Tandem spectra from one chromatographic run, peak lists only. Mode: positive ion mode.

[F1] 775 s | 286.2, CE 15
96.1	21
97.1	21
107.1	20
109.9	88
110.0	20
132.1	17
132.3	19
143.1	20
143.5	16
177.0	16
177.9	37
179.0	33
185.1	32
188.1	17
188.1	29
195.9	17
206.0	19
210.2	28
213.1	16
216.9	22
217.9	21
234.7	21
247.2	31
260.3	45
269.1	45
271.1	37
286.1	35
286.2	100

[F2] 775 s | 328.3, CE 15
75.0	47
76.0	6
117.1	6
118.0	5
118.0	7
119.0	5
119.1	8
131.1	6
150.1	8
153.1	7
154.6	6
158.9	8
172.9	12
176.6	8
178.9	9
180.1	10
185.1	5
205.2	7
206.1	5
206.9	6
216.0	5
242.3	21
246.3	7
268.3	6
275.2	8
286.2	100
288.2	14
303.3	6

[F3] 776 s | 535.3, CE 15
179.0	94
180.0	19
181.0	13
193.0	6
194.0	3
195.0	16
197.0	4
239.0	3
253.0	70
254.0	15
255.0	14
255.1	100
256.1	34
257.0	7
257.1	11
271.0	6
273.1	3
281.1	3
295.1	5
297.1	32
298.1	4
298.1	6
299.1	7
359.1	3
363.8	5
373.1	4
415.2	4
453.8	3

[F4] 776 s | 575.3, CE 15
73.1	2
94.2	2
111.1	2
115.1	2
168.1	2
193.0	2
285.0	2
311.2	2
376.3	2
382.3	2
388.0	2
405.1	3
416.3	2
416.4	2
431.6	4
438.3	2
447.3	2
448.7	2
499.1	2
549.6	3
557.4	2
559.3	3
575.1	30
575.3	100
575.4	2
575.4	3
575.4	2
575.5	2

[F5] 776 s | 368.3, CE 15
79.0	11
105.1	15
125.0	14
137.1	13
138.1	16
141.1	22
158.1	18
171.0	17
192.1	12
197.1	14
215.0	14
221.1	23
237.4	14
251.0	22
252.0	33
254.0	11
267.0	44
281.1	16
293.2	11
297.3	23
320.1	17
327.0	20
330.9	12
355.1	25
355.1	52
356.1	16
368.3	100
368.5	40

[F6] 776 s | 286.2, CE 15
50.3	82
61.6	71
61.9	58
63.5	59
70.5	58
78.0	73
108.0	72
115.1	67
115.5	58
117.3	85
118.5	72
121.1	59
145.5	57
149.3	59
151.9	61
158.0	75
167.2	73
179.0	76
181.5	63
213.4	77
228.1	73
242.2	61
253.0	92
255.1	63
265.7	60
271.8	75
276.6	100
286.2	75

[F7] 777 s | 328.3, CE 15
75.0	31
97.1	4
109.1	5
110.1	5
118.0	8
137.1	6
158.9	11
171.1	5
176.9	5
179.0	5
181.0	6
193.0	10
217.9	5
224.5	8
241.4	5
242.2	5
242.3	11
244.2	10
254.1	6
255.0	9
286.2	100
287.2	12
291.3	7
297.8	6
313.3	9
315.1	14
318.5	6
328.3	7

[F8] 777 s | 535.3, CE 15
67.7	2
91.6	3
179.0	94
180.0	18
181.0	10
181.0	3
193.0	7
194.0	3
195.0	11
196.0	4
197.0	3
253.0	56
254.0	17
255.1	100
256.0	4
256.1	18
257.0	14
278.3	3
281.1	3
297.1	23
298.1	3
298.1	3
299.1	4
331.1	2
363.8	3
373.1	3
415.2	3
535.4	2

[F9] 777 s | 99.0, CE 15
81.7	100

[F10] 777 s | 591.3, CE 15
90.6	3
111.1	4
126.1	4
170.1	3
185.1	3
199.1	3
201.1	5
249.9	4
291.3	4
296.8	3
309.4	3
310.3	5
355.1	3
419.1	9
428.3	4
481.1	9
486.8	4
500.1	4
517.8	11
550.5	3
575.1	100
576.2	19
577.1	3
577.2	6
591.3	38
591.4	5
591.4	6
591.5	5

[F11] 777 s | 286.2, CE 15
67.9	24
72.1	17
74.0	13
75.0	14
75.4	16
112.1	14
116.3	14
119.0	25
121.0	15
121.1	13
129.1	30
131.1	15
134.1	100
153.1	19
155.0	24
159.1	16
160.0	12
185.1	17
187.5	15
216.9	26
217.9	15
226.2	15
245.9	14
253.0	22
253.0	15
258.0	14
282.6	16
286.2	42

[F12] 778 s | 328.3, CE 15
75.0	48
76.0	10
79.0	10
100.0	12
134.0	8
140.1	14
141.3	7
143.1	10
147.1	5
156.1	8
157.1	6
165.1	8
169.1	9
169.1	8
173.0	8
176.9	6
184.2	9
225.2	11
226.2	6
229.9	7
241.0	6
241.1	9
286.2	100
287.2	22
288.2	7
311.3	7
314.2	8
328.3	10

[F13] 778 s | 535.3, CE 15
163.1	2
179.0	90
180.0	20
181.0	8
193.0	7
195.0	7
239.0	3
253.0	63
254.0	11
255.1	100
256.1	23
257.0	9
273.1	2
281.1	2
295.1	3
297.1	26
298.1	3
299.1	3
311.8	2
318.8	2
331.1	2
373.1	4
415.2	5

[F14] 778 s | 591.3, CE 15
152.1	5
194.7	4
217.1	5
218.0	3
221.1	3
269.2	3
310.3	4
315.0	8
316.2	3
327.4	3
391.4	4
401.1	4
401.6	5
405.1	4
419.1	4
482.1	5
532.5	3
575.1	100
576.2	36
577.0	3
577.2	5
591.3	23
591.3	3
591.3	5
591.4	6
591.4	5
591.4	7
591.6	4

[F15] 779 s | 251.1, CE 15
58.2	5
77.0	15
80.5	5
101.4	6
108.6	5
113.2	5
119.0	5
121.9	4
139.3	4
146.9	5
151.1	11
152.1	42
152.1	8
153.1	8
153.1	10
153.1	9
154.1	7
156.1	5
168.1	10
169.1	5
175.0	13
193.0	38
197.1	4
203.2	6
215.0	12
216.0	4
233.1	7
251.1	100

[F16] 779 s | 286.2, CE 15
101.2	30
104.0	18
117.0	21
117.8	19
121.8	17
123.7	38
134.1	23
135.1	17
141.1	15
143.1	16
143.2	100
147.0	16
148.1	22
171.1	20
175.9	41
187.6	16
189.1	15
239.1	18
240.2	18
242.1	21
242.2	15
249.1	15
254.1	20
270.3	21
271.2	21
280.0	18
282.7	17
286.2	85

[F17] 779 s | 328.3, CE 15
57.6	5
68.1	4
75.0	48
83.1	37
88.1	6
107.0	5
128.1	4
168.1	5
171.1	5
173.8	5
178.3	4
195.1	5
199.2	4
224.1	6
226.3	4
228.2	4
242.2	15
244.2	5
253.0	9
254.3	6
265.2	10
266.0	4
286.2	100
287.2	17
288.8	4
311.3	6
328.2	5
328.3	8

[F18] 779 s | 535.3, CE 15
179.0	3
179.0	83
180.0	13
181.0	6
193.0	6
195.0	3
195.0	8
197.0	2
211.0	3
239.0	2
253.0	57
254.0	17
255.0	2
255.1	100
255.1	2
256.1	25
257.0	7
271.0	4
272.0	2
273.1	4
297.1	32
298.1	8
373.1	5
402.4	2
403.4	3
415.2	3
416.2	2

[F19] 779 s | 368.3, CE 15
73.1	16
109.1	14
145.1	13
158.1	16
164.9	17
168.2	19
190.2	13
218.5	23
249.0	21
249.0	28
250.0	13
251.0	31
252.0	16
265.0	20
267.0	57
267.2	13
270.0	17
327.0	25
327.1	41
329.0	26
329.0	16
329.3	14
329.9	14
354.2	18
355.1	22
368.3	100
368.5	25
368.5	24

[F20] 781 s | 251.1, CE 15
86.3	20
93.1	12
95.1	26
96.1	11
107.1	11
110.0	21
117.0	15
117.1	11
143.1	19
151.1	36
152.1	82
153.1	31
162.0	13
163.0	13
163.9	13
165.1	26
168.2	12
175.0	15
175.0	12
178.1	13
191.1	15
193.0	25
194.0	29
197.1	20
208.0	26
211.0	16
251.1	100
251.1	19

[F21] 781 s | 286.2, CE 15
86.1	41
91.1	46
96.1	43
99.0	54
115.2	58
120.1	86
121.1	40
124.1	87
131.1	88
140.9	73
152.1	56
185.1	55
185.1	42
187.0	41
191.2	48
192.1	38
192.1	60
196.1	94
203.2	47
208.2	47
210.1	74
216.9	42
224.1	75
229.1	100
235.9	63
263.3	38
286.2	95
286.6	41

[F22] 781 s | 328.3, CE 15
75.0	100
91.1	16
103.0	19
118.0	14
124.9	9
133.1	12
147.1	11
161.1	13
164.9	14
169.1	14
171.1	13
172.9	10
201.1	12
211.1	9
212.1	14
217.9	11
235.9	16
242.2	26
243.2	18
253.0	12
280.2	16
282.1	29
286.2	45
287.2	28
287.2	14
314.7	14
315.2	13
328.3	10

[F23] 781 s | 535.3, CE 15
177.0	3
179.0	96
180.0	15
181.0	10
193.0	10
195.0	9
210.7	3
211.0	3
253.0	74
254.0	5
254.0	5
255.1	100
256.1	23
257.0	8
257.1	7
271.0	9
273.1	7
274.1	4
274.8	3
281.1	4
297.1	27
298.1	11
318.8	11
363.8	5
408.8	4
453.8	4
535.3	2
535.4	3

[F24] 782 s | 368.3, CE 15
67.1	19
81.1	21
93.1	18
142.0	18
158.1	17
160.1	19
168.1	18
179.1	26
189.2	19
216.2	28
227.1	23
238.1	28
245.0	17
251.0	38
258.1	47
265.0	19
265.0	22
267.0	100
273.1	19
281.1	23
325.4	19
327.0	21
329.0	19
329.0	34
355.1	29
368.3	64
368.4	26
368.4	23

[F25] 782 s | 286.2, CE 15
50.4	22
51.7	22
52.4	21
59.0	29
64.1	47
71.0	32
78.8	28
79.0	32
85.1	21
95.1	47
97.7	22
120.3	37
124.1	28
136.1	21
138.7	25
151.8	26
169.9	31
195.0	25
206.0	21
216.1	31
219.1	30
228.8	26
229.6	23
231.1	26
234.9	35
268.6	41
281.2	24
286.2	100

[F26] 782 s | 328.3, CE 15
75.0	39
91.1	6
105.1	12
117.1	5
128.1	8
130.9	7
136.1	8
151.8	34
152.1	12
162.1	10
172.9	8
190.1	6
217.3	9
220.4	6
234.2	6
234.7	13
241.2	6
242.2	9
242.3	6
243.3	10
272.2	10
285.3	7
286.2	100
287.2	26
288.2	13
288.2	8
298.1	6
302.6	9

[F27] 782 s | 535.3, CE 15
179.0	96
180.0	7
180.0	6
181.0	20
193.0	12
195.0	9
253.0	63
254.0	16
254.1	3
255.1	100
256.1	14
256.1	9
257.1	11
258.1	3
271.0	5
273.1	4
281.1	5
297.1	32
298.1	6
299.1	5
299.1	3
314.1	3
329.0	3
329.5	7
373.1	3
415.2	5
453.8	4
535.4	4

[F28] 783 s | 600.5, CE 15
71.1	10
89.1	52
110.1	12
112.1	17
118.1	9
133.1	42
148.1	17
177.1	15
200.9	13
232.7	15
309.3	12
325.2	11
375.3	10
393.8	9
396.2	11
396.6	25
415.3	9
425.1	10
495.4	10
504.0	24
513.6	12
580.5	10
583.5	100
583.5	18
584.5	64
585.5	24
600.5	28
600.5	98

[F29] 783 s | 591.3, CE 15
152.1	7
169.1	9
298.5	6
299.1	6
311.0	7
311.3	5
313.0	6
381.3	8
385.2	5
405.1	5
433.3	7
458.2	14
458.4	6
481.1	6
482.1	6
509.3	5
520.2	6
556.5	5
574.4	6
575.1	100
576.1	8
577.1	6
591.3	49
591.3	22
591.3	9
591.4	6
591.4	7
591.6	7

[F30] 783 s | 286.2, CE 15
69.0	37
101.0	42
107.1	36
124.1	53
135.1	64
140.1	42
145.0	42
166.9	60
190.1	42
200.1	41
205.9	75
210.9	91
213.5	61
215.9	72
231.2	40
240.0	50
242.2	73
244.1	49
249.1	64
252.4	45
254.2	63
255.0	45
258.1	39
270.2	39
276.6	100
278.2	65
286.2	74
286.3	75

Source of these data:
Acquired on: Waters SYNAPT G2-S
